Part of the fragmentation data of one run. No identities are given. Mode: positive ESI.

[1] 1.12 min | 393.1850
148.9676 373
251.1642 207
254.8660 264
267.2322 255
268.1135 999
269.1191 476
279.1307 207
335.3198 369
375.0312 321
376.2446 275

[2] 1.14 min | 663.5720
495.2693 278
496.1823 129
551.2504 999
551.4713 90
552.2772 342
607.2626 744
607.5317 82
608.3494 237
643.0239 70
645.4976 70

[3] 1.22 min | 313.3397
122.9841 999
197.0263 769
227.0811 518
267.1659 820
275.9594 536
277.0762 609
294.1829 532
294.7222 615
295.1291 771
296.0275 994

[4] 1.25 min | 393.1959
148.9400 326
251.1126 423
266.2264 264
267.0916 400
268.1848 999
269.2042 436
278.9009 254
335.2908 252
366.8969 246
376.2889 385

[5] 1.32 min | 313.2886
123.0835 800
172.2051 699
236.0842 627
252.9959 999
257.0829 923
267.1660 606
267.9856 798
295.0699 681
296.7091 634
297.0798 769

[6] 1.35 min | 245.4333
154.0843 327
161.1347 201
186.1784 552
197.9592 316
200.2407 320
201.1157 142
216.0544 272
216.9846 345
226.0940 519
227.1149 999

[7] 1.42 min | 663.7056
495.2236 392
496.2864 171
551.2394 999
552.2019 295
553.2100 168
607.2673 991
607.4438 76
607.7822 138
608.2382 411
608.4869 106

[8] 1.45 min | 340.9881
123.1278 763
135.1520 984
174.9905 871
204.0471 797
223.0216 744
265.1486 759
303.9592 720
318.8344 728
321.1566 902
323.2203 999

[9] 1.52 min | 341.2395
235.9603 273
265.1462 805
266.2310 334
267.0880 281
281.2083 299
294.1312 429
319.3548 251
322.0987 999
323.1780 256
323.9162 239

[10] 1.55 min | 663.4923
495.0810 115
496.2375 220
551.2120 627
551.3927 216
552.3476 161
572.7104 99
607.3339 999
608.2802 257
608.4551 116
643.7881 155

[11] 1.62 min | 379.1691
159.0457 780
171.0864 949
197.2039 999
267.2117 635
293.1570 589
295.2658 679
305.8658 645
334.0306 568
350.1721 867
361.0905 713

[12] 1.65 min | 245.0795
120.1356 247
186.2159 190
207.0530 184
209.1780 257
215.1528 748
216.0856 437
217.0741 209
225.0879 999
225.8655 200
228.8966 219

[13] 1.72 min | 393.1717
149.0051 601
195.0279 328
199.0285 319
267.1231 283
268.1407 999
278.9796 387
297.1697 308
335.2458 337
376.2307 350
379.0848 290

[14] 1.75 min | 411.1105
251.8344 725
289.1566 734
313.0842 930
334.9134 953
337.0477 872
366.9091 898
374.4015 935
389.0278 953
390.1521 999
392.0811 712

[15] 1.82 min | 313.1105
123.1076 999
177.0706 600
199.9923 488
228.1808 555
228.9947 566
267.1285 679
283.3036 558
294.9882 643
295.2130 596
296.1588 470

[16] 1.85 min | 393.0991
149.0071 685
150.0721 370
166.9751 377
199.0784 445
267.1223 419
267.3081 272
268.0944 999
269.1241 707
375.2011 460
376.2993 969

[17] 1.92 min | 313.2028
101.1013 602
103.1242 487
171.1754 383
172.2044 629
251.9900 607
257.1883 999
267.1429 849
277.0031 524
278.1161 509
295.1795 915

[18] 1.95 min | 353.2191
285.0488 500
294.2188 405
307.9081 439
317.0363 862
318.9568 773
333.6592 534
334.0246 783
334.9760 999
336.0833 465
336.8192 530

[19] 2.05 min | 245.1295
147.0565 629
157.0529 549
159.1471 807
171.2094 735
182.9282 745
213.0530 549
215.0200 767
217.0276 785
225.1735 999
226.2093 640

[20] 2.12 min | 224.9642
132.8569 382
140.9905 199
147.1465 164
181.0844 178
196.1156 484
200.8963 164
205.1888 638
206.0098 366
207.0758 999
208.1463 188

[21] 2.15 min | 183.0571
111.0210 174
114.1021 275
137.1456 75
141.8655 327
147.1155 124
157.8398 135
165.0055 999

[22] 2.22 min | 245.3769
120.1315 999
182.9453 200
186.1500 246
199.1430 212
201.0030 360
209.1651 334
217.0584 564
217.2372 178
226.0943 193
236.0219 371

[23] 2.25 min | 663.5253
495.2170 386
496.2150 140
550.7250 96
551.2781 482
552.1985 252
553.1353 109
602.0619 110
607.2876 999
608.3619 340
627.6484 106

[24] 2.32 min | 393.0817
148.9178 311
249.2156 251
251.1441 221
259.8065 191
267.0606 196
268.1186 999
269.0393 244
279.0946 314
377.2254 260
391.3144 168

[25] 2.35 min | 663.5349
333.0789 102
495.3075 268
496.2523 142
551.2330 999
552.2034 392
552.3953 105
553.3177 113
607.3556 908
608.3435 228
632.0955 142

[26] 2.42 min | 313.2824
123.1166 626
156.0421 333
172.2104 473
227.1824 560
267.1086 999
295.1409 869
296.0146 414
296.9463 396
297.1628 355
310.0568 487

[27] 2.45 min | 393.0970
148.9557 823
246.0844 238
267.1851 223
268.1233 999
269.2856 380
278.9372 488
331.8942 196
335.1915 278
375.2859 194
376.2550 189

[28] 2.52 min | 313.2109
126.1426 653
137.1158 532
199.0749 719
226.0843 461
228.1125 567
252.9736 622
256.0162 908
267.1662 919
295.1446 999
297.1786 857

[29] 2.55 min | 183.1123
109.0194 240
115.0521 218
121.0482 336
123.1428 610
134.9573 259
139.8635 213
141.8336 322
160.1779 373
163.1148 360
164.8858 999

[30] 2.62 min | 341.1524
111.1112 599
135.0851 432
137.0843 669
192.9141 406
208.1498 445
265.2628 787
295.1726 562
322.2108 999
323.1071 616
323.9592 728

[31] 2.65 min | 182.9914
113.8928 61
121.9172 27
129.1467 732
133.0195 119
141.8715 999
159.8969 314
162.9592 166
164.0066 963
182.9904 271

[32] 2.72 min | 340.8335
119.0842 513
161.1780 637
266.3250 442
280.2407 584
319.3656 816
321.1667 716
322.1458 824
323.2056 907
324.2015 446
325.3052 999

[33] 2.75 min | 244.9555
159.0219 305
199.1436 248
201.0553 346
209.0804 747
215.0917 999
216.1486 255
217.0461 387
225.1442 393
227.0998 233
228.0217 257

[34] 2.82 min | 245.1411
120.1582 230
158.9910 188
177.8656 216
183.1008 208
199.2232 585
201.1221 160
215.0932 720
217.1709 488
225.0291 999
227.2482 398

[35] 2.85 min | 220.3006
109.0530 258
130.8851 265
159.0530 101
161.0907 999
172.9848 20
178.0596 42
201.1673 209
202.0725 790
202.9585 103
216.0902 173

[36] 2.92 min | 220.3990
117.9897 37
129.0217 262
133.0535 113
161.1295 399
176.9890 84
182.0219 242
200.9057 74
201.1211 92
202.0745 999

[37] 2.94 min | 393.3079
150.0518 294
173.0898 269
185.2234 323
267.1657 370
268.1472 999
269.1959 585
335.2386 393
374.9871 393
376.2752 665
377.0995 309

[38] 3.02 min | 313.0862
117.0429 76
145.0434 442
177.0481 999
178.1014 42
180.9816 47
188.0715 605
293.0858 57
295.0504 97
295.3325 99
296.9354 66

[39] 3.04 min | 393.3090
178.0898 114
251.1786 124
267.2001 155
268.1444 999
269.1042 315
280.0221 152
332.9777 134
362.1173 138
375.0990 130
376.2508 250

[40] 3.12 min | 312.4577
145.0210 715
172.9917 80
175.0824 91
177.0048 999
188.0091 545
188.9759 112
253.0817 162
253.9242 83
278.2023 103
299.9568 85

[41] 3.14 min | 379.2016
147.0842 338
197.1212 369
251.2589 358
253.1933 999
331.8959 460
334.0756 732
344.1768 410
360.3587 738
361.2821 610
363.2872 374

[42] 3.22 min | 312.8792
103.1002 349
145.0463 999
163.9742 410
165.1156 365
176.9849 886
187.9996 444
226.9961 428
267.1169 730
293.0674 561
295.1105 431

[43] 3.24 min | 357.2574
133.1250 960
145.0503 825
207.1108 539
247.1505 940
324.0981 662
336.8044 669
338.9724 995
339.1627 826
340.1680 716
354.9552 999

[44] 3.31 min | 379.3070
248.2093 479
251.1296 811
318.9927 437
320.2449 336
321.1657 529
350.0842 331
360.1077 498
361.0060 349
361.2191 999
362.0413 372

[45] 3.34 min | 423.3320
272.0225 613
278.0858 522
310.0479 328
336.1777 369
362.2716 380
379.1808 531
403.0084 361
404.0551 913
405.1645 999
407.3406 495

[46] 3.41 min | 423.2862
250.0424 340
337.9944 301
377.0643 482
380.6809 262
387.1836 405
403.1378 332
404.7122 295
404.9883 999
407.2526 616
412.3723 449

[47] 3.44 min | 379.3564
199.9282 816
253.1219 706
283.1548 999
291.0534 585
294.1947 621
334.1591 669
337.1025 675
360.9552 670
362.1497 764
362.8285 598

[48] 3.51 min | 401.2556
133.0450 999
145.0673 380
188.9548 275
195.0493 238
207.1056 287
239.0764 264
251.1092 238
313.1501 759
357.1257 394
383.1191 516

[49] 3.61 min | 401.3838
133.0832 999
145.0667 734
176.9920 359
189.0663 418
207.0659 487
251.0746 700
295.1234 600
313.1668 739
357.1471 656
383.1491 482

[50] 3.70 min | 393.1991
148.9677 257
216.0438 361
268.1259 813
269.2012 306
300.1037 870
301.1089 239
333.1579 242
361.0042 397
375.0712 999
376.1644 330

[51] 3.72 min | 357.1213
133.0572 895
177.0451 650
265.1355 678
311.8994 432
314.0774 659
327.1185 999
337.0240 494
338.1783 482
339.0428 811
339.3312 477

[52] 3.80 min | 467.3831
170.9906 201
336.1406 637
361.0880 339
379.1413 258
423.1775 999
448.0370 533
448.2827 322
449.0171 253
449.2162 283
450.0322 193

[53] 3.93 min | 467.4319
242.1956 146
334.2031 165
335.1480 199
347.7104 172
359.9594 196
392.0870 188
422.0533 185
423.1663 999
424.0741 185
451.1777 148

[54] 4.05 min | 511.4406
305.0907 116
367.0218 169
379.2720 105
423.2541 154
449.1792 149
449.9910 135
467.1830 999
468.1967 279
492.2351 734
509.1529 176

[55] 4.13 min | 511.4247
317.2099 137
361.1469 97
405.2144 253
423.1226 289
445.9909 192
450.2202 205
467.1696 999
468.1800 263
488.9592 133
495.0845 157

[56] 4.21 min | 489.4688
145.0668 519
177.0167 904
189.0463 575
215.0630 576
239.0974 781
283.1169 694
295.1345 817
401.1674 999
445.2105 905
471.1581 509

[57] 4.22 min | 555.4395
405.1928 55
449.2062 77
467.2661 46
493.2140 48
511.2233 283
512.2449 74
534.2534 459
535.2203 999
536.1943 300
537.2346 76

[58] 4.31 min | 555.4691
305.1472 235
310.0532 352
317.1154 299
423.1446 275
449.1987 397
450.0218 225
467.2168 226
510.2422 240
511.1869 999
536.2491 212

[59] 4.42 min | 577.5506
171.0460 215
215.0394 306
251.1069 427
259.0926 218
427.3097 225
471.2433 291
489.1227 636
489.2877 353
490.2968 294
533.2023 999

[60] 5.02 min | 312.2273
145.0367 752
176.9999 999
217.9989 388
252.0575 222
265.1302 218
267.1806 245
274.1629 257
275.1697 228
293.1063 693
296.0021 214

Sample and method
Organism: Fungi
MS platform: amaZon X
Preparation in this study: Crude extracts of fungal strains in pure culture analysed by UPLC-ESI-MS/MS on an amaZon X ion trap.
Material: crude extract of pure fungal culture
Method: UPLC-ESI-MS/MS, amaZon X
Setting: root endosphere isolate
Project: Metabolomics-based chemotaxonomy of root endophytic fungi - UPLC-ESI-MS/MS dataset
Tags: Endophytes, Fungi
